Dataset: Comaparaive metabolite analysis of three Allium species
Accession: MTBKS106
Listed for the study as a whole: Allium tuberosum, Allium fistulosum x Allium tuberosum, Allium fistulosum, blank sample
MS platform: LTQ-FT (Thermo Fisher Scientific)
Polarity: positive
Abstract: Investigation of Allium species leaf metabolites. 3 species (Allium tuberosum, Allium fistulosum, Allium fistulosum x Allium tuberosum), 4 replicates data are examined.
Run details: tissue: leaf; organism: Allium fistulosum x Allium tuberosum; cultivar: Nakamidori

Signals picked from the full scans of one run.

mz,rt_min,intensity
313.992,55.41,2.5e4
821.986,55.41,2.2e4
819.004,55.41,1.7e4
812.977,55.43,1.8e4
818.969,55.45,2.7e4
818.939,55.45,1.5e4
311.999,55.58,2.0e4
312.999,55.60,2.7e4
1253.538,55.65,1.7e4
267.952,55.70,4.8e4
309.004,55.75,8.8e4
313.992,55.75,3.0e4
811.341,55.75,1.3e4
311.001,55.78,9.8e4
265.954,55.78,9.8e4
267.951,55.78,8.3e4
236.184,55.78,6.3e4
811.380,55.78,3.7e4
821.401,55.78,2.2e4
626.347,55.78,1.9e4
540.939,55.78,1.8e4
820.156,55.78,1.6e4
377.042,55.78,1.6e4
830.896,55.78,1.6e4
810.320,55.78,1.4e4
535.273,55.83,1.6e4
1362.272,55.85,2.3e4
376.039,55.90,1.0e5
267.951,55.93,7.3e4
812.925,55.93,1.6e4
1101.734,55.98,1.5e4
810.808,56.08,1.3e4
1186.658,56.10,1.3e4
267.951,56.18,9.7e4
811.380,56.18,6.1e4
380.033,56.18,4.7e4
541.284,56.18,4.2e4
312.999,56.18,3.4e4
534.939,56.18,3.2e4
548.272,56.18,3.1e4
834.914,56.18,3.0e4
821.403,56.18,2.3e4
810.481,56.18,2.1e4
810.322,56.18,1.9e4
610.244,56.18,1.8e4
1114.520,56.18,1.8e4
269.948,56.18,1.7e4
611.300,56.18,1.7e4
820.405,56.18,1.6e4
818.901,56.18,1.5e4
815.008,56.18,1.3e4
810.271,56.18,1.3e4
1253.538,56.20,1.6e4
610.296,56.25,4.5e4
312.998,56.33,2.6e4
265.954,56.43,6.7e4
313.993,56.56,2.3e4
376.039,56.58,8.8e4
311.002,56.58,7.3e4
311.992,56.58,2.4e4
236.184,56.63,5.2e4
269.948,56.63,1.5e4
311.001,56.68,8.2e4
235.182,56.71,3.5e4
267.952,56.79,5.8e4
821.911,56.84,1.8e4
312.999,56.89,3.1e4
311.002,56.91,8.9e4
